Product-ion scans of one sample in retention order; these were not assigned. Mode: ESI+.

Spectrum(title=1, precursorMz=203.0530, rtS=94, mz_array=[84.0153,93.0200,99.0182,110.9751,112.0290,117.0201,121.0326,123.0434,131.0002,136.0279,137.0596,146.9952,149.0107,156.9813,165.0076,167.0218,174.9915,178.9943], intensity_array=[8,22,10,16,16,20,13,100,23,20,8,14,24,12,9,17,8,9])

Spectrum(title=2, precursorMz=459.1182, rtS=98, mz_array=[123.0447,147.0433,149.0103,150.0781,167.0204,179.0278,185.0125,193.0444,203.0223,221.0324,222.0315,239.0436,249.0263,257.0319,277.0589,278.0614,279.0568,295.0757], intensity_array=[10,6,6,10,6,15,10,10,36,66,7,20,8,14,100,10,5,6])

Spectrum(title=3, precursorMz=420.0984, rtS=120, mz_array=[124.9934,130.9989,135.0438,145.0275,149.0125,163.0388,164.0400,187.0228,203.0225,213.0057,249.0278,255.0197,273.0270,291.0374,303.0748,369.0462,393.0487,411.0639], intensity_array=[4,5,17,12,7,100,10,3,7,4,4,4,10,4,3,3,6,8])

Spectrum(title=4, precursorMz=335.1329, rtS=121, mz_array=[85.0262,101.0248,131.0017,135.0451,149.0115,151.0068,159.0988,163.0383,164.0451,167.0196,169.0190,239.0441,249.0279,267.0366,291.0372,309.0486,321.0457,327.0519], intensity_array=[6,6,21,14,17,7,7,100,7,6,7,10,13,18,14,11,9,8])

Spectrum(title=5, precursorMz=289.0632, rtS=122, mz_array=[89.0395,98.9747,117.0334,131.0021,135.0432,136.0458,143.0018,145.0276,149.0111,163.0386,164.0423,167.0222,217.0370,219.0166,237.0276,245.0328,249.0275,263.0455], intensity_array=[3,5,8,29,25,3,4,14,34,100,10,21,6,4,7,8,5,6])

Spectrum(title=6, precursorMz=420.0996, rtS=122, mz_array=[117.0331,135.0439,145.0250,149.0104,161.0124,162.0393,163.0384,164.0410,167.0197,203.0224,231.0190,249.0286,250.0548,255.0111,273.0280,393.0504,405.0714,411.0622], intensity_array=[4,15,9,6,3,4,100,11,3,3,6,7,4,4,10,3,3,10])

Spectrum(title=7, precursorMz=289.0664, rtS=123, mz_array=[89.0395,117.0320,118.0382,131.0009,135.0434,145.0277,149.0117,161.0105,163.0379,164.0412,167.0226,170.9990,189.0045,217.0393,219.0158,237.0309,245.0315,263.0434], intensity_array=[5,6,3,24,27,16,32,4,100,12,21,4,3,6,5,5,9,4])

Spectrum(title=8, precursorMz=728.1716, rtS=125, mz_array=[145.0277,163.0380,164.0411,215.0554,295.0586,355.1031,374.0736,375.1253,376.1299,377.0841,378.0835,411.0639,429.0696,551.1249,551.6199,567.1007,585.1093,586.1180], intensity_array=[2,100,8,2,3,7,8,22,5,89,11,4,6,3,3,2,8,3])

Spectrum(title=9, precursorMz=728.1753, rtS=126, mz_array=[163.0382,164.0417,215.0511,295.0580,355.1027,374.0758,375.0846,375.1254,376.1277,377.0849,378.0876,405.0702,411.0606,429.0669,551.1287,567.1125,585.1152,586.1208], intensity_array=[100,13,3,3,9,19,3,20,3,94,10,3,2,5,3,3,9,3])

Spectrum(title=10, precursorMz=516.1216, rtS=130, mz_array=[85.0284,135.0444,145.0254,163.0383,164.0414,231.0163,237.0204,273.0330,275.1177,303.0707,307.0786,341.0552,393.0473,411.0569,429.0607], intensity_array=[5,6,6,100,9,7,4,9,7,6,6,7,8,14,10])

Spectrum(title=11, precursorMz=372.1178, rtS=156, mz_array=[85.0651,117.0326,135.0429,141.0193,149.0101,159.0309,159.1006,163.0387,164.0427,177.0435,177.1115,195.0541,199.0951,219.0148,233.0723,251.0783,303.0708,321.0826], intensity_array=[9,6,12,14,7,10,28,100,9,12,7,15,11,8,7,10,13,6])

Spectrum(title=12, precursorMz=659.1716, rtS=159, mz_array=[146.0581,147.0427,158.0605,292.0586,294.0751,301.0703,306.0780,318.0752,319.0766,346.0715,363.0979,379.0977,381.1086,405.1686,421.1006,431.0894,449.1010,467.1089], intensity_array=[10,8,17,10,8,8,7,100,26,19,12,13,12,11,11,10,22,19])

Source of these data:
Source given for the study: food metagenome
MS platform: maXis
Run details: time: day 10 of fermentation; method: C18 reverse phase, positive ESI, maXis Impact HD; latitude and longitude as deposited: 33.07 N, 116.59 W; material: supernatant from fermenting juice; strain: apple variety Fuji; extract: methanol
Dataset: GFOP - Food - Plate1-26;28
Repository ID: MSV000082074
